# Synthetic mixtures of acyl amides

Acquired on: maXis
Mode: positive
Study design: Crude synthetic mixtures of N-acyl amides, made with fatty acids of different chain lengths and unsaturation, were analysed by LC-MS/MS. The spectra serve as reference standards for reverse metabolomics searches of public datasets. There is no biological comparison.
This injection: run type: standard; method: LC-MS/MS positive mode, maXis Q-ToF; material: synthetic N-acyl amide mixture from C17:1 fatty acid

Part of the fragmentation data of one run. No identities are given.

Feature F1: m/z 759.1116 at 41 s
623.0319 10
622.0281 100
540.0085 4
138.0910 12
122.0695 3
121.0651 42

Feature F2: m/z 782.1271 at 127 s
623.0242 5
622.0293 15
161.1085 19
144.0804 100

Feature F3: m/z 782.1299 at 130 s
623.0304 5
622.0304 14
161.1091 12
146.0886 6
145.0845 11
144.0806 100

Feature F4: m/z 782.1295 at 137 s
623.0334 6
622.0305 16
162.1176 2
161.1089 15
145.0823 8
144.0808 100

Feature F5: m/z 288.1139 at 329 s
288.1126 16
286.0888 6
261.1064 7
260.1173 28
244.0975 7
243.0935 33
216.0790 6
172.0609 11
171.0554 100
169.0512 6
144.0640 5
144.0435 5
143.0612 23
130.0639 11

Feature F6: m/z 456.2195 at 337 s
456.2165 72
363.3165 6
340.1657 7
339.1601 24
327.1628 6
314.1469 19
313.1441 100
300.1535 10
197.0881 16
196.0860 92
184.0892 14
145.0835 11
144.0805 96
112.0900 8

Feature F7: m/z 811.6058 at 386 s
408.3107 4
407.3114 28
406.3068 100
388.2965 4
360.3011 2
157.0806 3
156.0767 29
110.0706 12

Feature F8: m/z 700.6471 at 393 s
385.3052 3
384.2983 19
364.3221 4
363.3202 25
362.3165 100
344.3060 2
112.0854 7
95.0608 7

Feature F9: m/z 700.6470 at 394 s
421.2767 5
385.3403 3
385.3031 11
384.3008 43
383.3246 20
364.3136 2
363.3192 18
362.3169 100
341.1552 5
181.0818 2
112.0876 7

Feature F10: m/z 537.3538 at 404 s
535.2903 5
501.3364 7
271.1214 7
252.0947 15
251.1024 100
234.0889 7
233.0922 37
224.0950 4
191.0829 7
181.0798 6
166.0505 9
165.0658 10
148.0371 5
124.0393 5

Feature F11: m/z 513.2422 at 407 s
513.2443 100
468.2267 12
453.3297 6
424.1977 6
360.2504 16
348.2380 9
263.0157 33
241.0341 5
193.0819 5
175.9788 5
164.0788 5
152.0453 5
141.9948 9
123.0412 12

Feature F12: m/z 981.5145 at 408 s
535.2211 5
494.2644 8
493.2606 18
492.2676 17
491.2606 100
373.2581 5
372.2536 10
370.2458 15
243.0331 5
242.0267 8
241.0318 38
231.2130 8
177.9980 6
122.0257 12

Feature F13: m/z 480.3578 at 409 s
480.3597 66
478.4033 18
478.2854 5
252.2321 10
237.1093 7
231.1315 18
230.1300 83
214.1052 11
213.1022 100
201.1048 5
186.0914 8
179.1027 5
165.1392 5
126.0686 5

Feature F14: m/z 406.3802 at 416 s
406.3794 100
322.3128 7
309.2987 4
308.2988 17
237.1067 4
156.0754 22
110.0716 38

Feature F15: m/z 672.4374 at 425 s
656.4387 6
655.4324 30
654.4289 46
628.4341 15
627.4356 45
626.4317 100
598.4136 6
597.4088 10
534.3701 9
507.3825 9
506.3721 19
385.1851 6
311.1446 5
237.1062 6

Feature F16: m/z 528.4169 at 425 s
528.4167 100
485.4327 7
484.4290 19
279.1873 4
278.1865 17
234.1798 3

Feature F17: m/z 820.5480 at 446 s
440.2665 10
439.2711 29
438.2654 100
416.2827 9
409.2545 5
409.2206 9
407.2403 7
406.3111 11
405.2635 8
405.1844 5
403.1939 8
374.2672 7
352.2859 7
166.0514 5

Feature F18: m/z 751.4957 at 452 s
378.2497 3
377.2561 12
376.2524 56
252.2398 2
251.2373 11
233.2268 5
135.1160 3
128.0183 4
127.0243 3
126.0217 100
95.0854 2

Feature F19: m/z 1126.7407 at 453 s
378.2516 7
377.2548 22
376.2518 100
251.2366 6
126.0216 43

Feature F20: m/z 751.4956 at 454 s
378.2515 4
377.2562 12
376.2520 57
252.2395 2
251.2371 12
233.2255 6
135.1157 2
128.0181 4
127.0236 4
126.0215 100
121.1005 2
97.1012 2

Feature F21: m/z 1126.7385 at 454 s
398.2313 2
378.2538 7
377.2543 21
376.2523 100
251.2372 4
126.0215 40

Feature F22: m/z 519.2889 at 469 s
517.3715 39
271.0573 6
270.0638 16
269.0592 100
253.0350 4
252.0326 26
234.0205 5
225.0531 4
224.0561 7
223.0536 56
210.0225 11
206.0260 19
181.0434 4
135.1172 3

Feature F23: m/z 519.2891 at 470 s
517.3713 53
271.0605 7
270.0615 12
269.0593 100
253.0362 4
252.0340 24
234.0229 3
225.0515 3
224.0551 8
223.0533 56
210.0217 12
207.0313 3
206.0273 20
181.0430 5

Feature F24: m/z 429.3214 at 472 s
429.3184 100
338.3443 10
188.0727 17
182.0817 12
165.0559 14
159.0886 8
145.0829 9
144.0809 28
136.0755 19
132.0840 4
123.0415 9
117.0557 4
95.0866 7

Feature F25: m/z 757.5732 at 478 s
433.3152 4
432.3119 19
183.0844 8
182.0811 100
166.0580 2
165.0546 25
137.0791 2
136.0756 40

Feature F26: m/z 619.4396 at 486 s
619.4395 100
558.0167 2
540.0067 9
477.9882 3
475.9913 1
455.9884 1
415.9697 3
413.9782 1
393.9655 1
351.9624 1
331.9485 1
283.1175 2
281.1396 2
197.0815 1

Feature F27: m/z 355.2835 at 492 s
355.2829 100
184.1763 5
149.0622 3
135.1141 5
118.0849 5
104.0714 5
101.0420 5
87.0454 4
86.0605 14

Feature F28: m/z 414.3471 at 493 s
414.3468 100
352.2845 11
255.1229 3
197.0761 2
166.0529 7
149.0262 3
107.0813 2

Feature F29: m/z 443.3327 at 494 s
443.3348 100
291.1549 2
196.0103 6
188.0715 9
177.9994 2
174.1360 5
173.1319 14
159.1178 2
159.0921 2
151.9824 2
144.0815 2
123.0414 4
78.9698 2

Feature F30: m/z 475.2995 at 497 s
475.2961 3
473.3441 3
227.0662 2
226.0722 5
225.0695 41
210.0397 5
209.0456 11
208.0426 100
180.0477 3
166.0325 6
149.0052 12
146.0605 2

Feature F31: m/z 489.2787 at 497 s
487.3617 100
487.2829 2
446.2928 4
445.2858 9
240.0481 4
239.0502 21
223.0228 3
222.0231 21
195.0595 21
192.0114 2
178.0321 20
156.0773 6
146.0588 5
110.0715 4

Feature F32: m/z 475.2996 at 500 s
475.2995 3
227.0665 4
226.0723 10
225.0694 77
210.0401 5
209.0460 12
208.0429 100
180.0479 4
166.0321 5
149.0052 7

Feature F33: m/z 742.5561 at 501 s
477.2985 4
476.3029 16
475.2994 50
227.0669 4
226.0717 11
225.0694 100
209.0455 4
208.0427 41

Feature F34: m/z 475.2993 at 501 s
227.0669 4
226.0716 9
225.0695 69
210.0396 4
209.0453 12
208.0427 100
180.0472 4
166.0317 5
149.0051 8

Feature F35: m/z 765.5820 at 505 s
400.2890 4
368.3076 3
367.3045 24
366.3011 100
352.2854 3
320.2953 3
150.0583 15
117.0735 3
116.0704 56
104.0527 3

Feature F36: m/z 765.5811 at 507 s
405.2588 3
404.2558 35
403.1911 3
400.2868 4
399.2005 4
398.1821 3
397.1823 3
368.3083 3
367.3052 26
366.3009 100
150.0574 10
133.0310 4
117.0741 4
116.0704 76

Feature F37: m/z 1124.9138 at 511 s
392.3051 5
391.3018 24
390.2991 100
389.3329 3
388.2835 10

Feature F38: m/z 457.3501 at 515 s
457.3500 85
205.0969 9
189.0742 17
188.0704 100
170.0609 3
160.0939 5
159.0917 34
147.0652 4
146.0591 23
144.0797 5
132.0790 6
130.0640 7
123.0412 3
118.0638 4

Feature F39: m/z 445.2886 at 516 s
445.2873 7
443.3330 93
197.0565 4
196.0659 9
195.0590 64
182.0816 4
179.0359 10
178.0318 100
177.0913 4
165.0560 5
149.1326 4
136.0732 6
112.0844 5
95.0593 4

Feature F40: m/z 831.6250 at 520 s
417.3199 7
416.3166 24
370.3109 3
167.0896 10
166.0863 100
121.0837 3
120.0805 33

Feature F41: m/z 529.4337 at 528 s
529.4332 100
527.3481 1
284.1391 1
267.1175 1
253.0964 1
251.1301 1
209.0779 1
195.0943 1
144.0823 1
141.0520 1
123.0404 3

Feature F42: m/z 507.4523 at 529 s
507.4552 30
505.3459 11
340.3401 23
339.3376 88
323.3136 12
322.3108 95
258.2263 16
257.2239 69
241.2019 20
240.1969 100
239.2118 36
235.0934 7
169.1219 7
123.0400 9

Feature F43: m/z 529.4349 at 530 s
529.4352 100
527.2929 2
325.1608 3
283.2631 3
271.1133 2
221.1236 3
211.0956 2
209.0789 3
197.0790 2
195.1006 3
144.0811 4
123.0801 2
123.0424 3

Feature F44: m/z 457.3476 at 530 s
457.3483 100
455.2249 3
267.1195 8
255.1259 5
209.0775 6
205.0981 7
188.0691 30
183.0630 5
181.0851 7
159.0907 22
146.0603 8
137.0570 4
123.0780 4
123.0424 4

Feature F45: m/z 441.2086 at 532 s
439.2323 25
311.1448 18
237.1121 25
209.0796 21
207.1024 19
195.1009 18
193.0813 17
181.0812 20
179.0664 38
175.0901 30
174.0912 100
163.0723 18
123.0413 24
95.0834 18

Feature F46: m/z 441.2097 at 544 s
295.1553 27
255.1199 24
253.1049 33
237.1077 37
211.0941 32
209.0789 22
207.0969 31
197.0775 59
193.0839 26
181.0849 35
138.0672 21
137.0573 21
123.0409 100
121.0644 21

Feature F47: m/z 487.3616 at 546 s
487.3629 100
485.3712 19
271.1103 3
265.1022 3
253.1379 2
236.1462 5
235.1443 32
221.1289 2
219.1208 12
218.1174 64
207.1056 3
137.0568 4
123.0807 3
109.1001 2

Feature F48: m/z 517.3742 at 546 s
517.3718 100
515.3629 14
400.3244 7
388.3174 7
255.1179 6
207.1002 4
197.0795 5
179.0711 6
150.0905 9
137.0558 4
130.0649 17
123.0425 10
121.0627 12

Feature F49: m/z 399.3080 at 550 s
399.3100 100
397.3027 8
237.1104 11
209.0797 8
197.1185 6
137.0572 5
130.0879 5
130.0555 5
123.0757 6
123.0416 8
113.0594 7
84.0820 5

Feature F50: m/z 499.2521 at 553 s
311.1458 51
251.0902 44
237.1104 38
235.1298 47
223.0916 46
209.0778 49
197.0794 63
195.0969 39
181.0809 47
179.1055 40
165.0499 40
139.0759 42
137.0569 40
123.0412 100

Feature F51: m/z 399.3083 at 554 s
399.3090 100
397.1775 5
209.0794 8
197.0839 5
193.0802 7
179.0583 5
167.1126 4
137.0624 4
123.0391 5

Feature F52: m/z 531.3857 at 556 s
531.3893 100
529.4193 15
529.3618 3
325.1623 3
267.1133 2
265.1012 2
237.1112 3
197.0767 2
195.1003 2
179.1068 2
179.0684 5
139.0760 3
137.0573 2
123.0424 5

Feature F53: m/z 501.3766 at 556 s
501.3782 100
499.3601 8
445.3629 3
341.1649 3
237.1077 4
223.0934 4
209.0815 3
197.0827 4
195.0992 4
183.0636 4
181.0842 3
137.0566 3
123.0425 4
121.0626 4

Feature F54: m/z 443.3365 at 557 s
443.3341 100
441.3589 6
441.3210 2
221.1167 3
209.0772 3
195.1020 2
191.0685 3
183.0617 3
181.0841 5
164.0822 3
139.0753 3
137.0553 3
123.0402 8
95.0879 2

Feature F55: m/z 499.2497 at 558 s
497.2863 42
295.1562 36
251.1247 29
237.1076 66
211.0902 26
209.0794 32
197.0773 44
195.1009 50
181.0824 85
179.0696 27
139.0741 29
137.0564 28
123.0773 37
123.0405 100

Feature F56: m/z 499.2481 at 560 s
497.2577 50
349.1640 32
311.1469 28
251.1220 60
237.1087 39
223.1007 57
209.0768 55
195.0990 43
181.0862 46
179.1033 30
163.0743 27
137.0574 30
123.0784 31
123.0417 100

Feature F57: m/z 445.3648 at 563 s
445.3670 35
443.3351 100
443.2885 4
261.1294 4
255.1217 4
237.1493 3
223.0937 3
197.0800 3
181.0809 3
177.0856 3
149.0953 3
137.0978 3
125.0611 3

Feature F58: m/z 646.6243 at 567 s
646.6248 100
643.5393 6
629.5912 6
397.3507 5
395.3259 6
379.3699 4
322.3061 5
311.1458 4
309.2998 11
308.2957 54
197.0811 4
195.1001 4
123.0413 5
84.0809 6

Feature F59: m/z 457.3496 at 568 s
457.3506 100
455.3338 4
267.1201 5
253.1055 6
211.0973 5
197.0763 6
193.0826 4
188.0698 21
181.0855 5
165.0488 4
159.0900 10
146.0604 10
137.0547 9
123.0404 10

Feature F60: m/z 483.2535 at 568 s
481.2387 70
295.1542 28
295.1194 33
293.1406 32
253.1419 58
253.1036 39
247.1016 33
237.1094 74
209.0787 38
195.0979 38
181.0871 73
163.0711 30
137.0563 71
123.0409 100
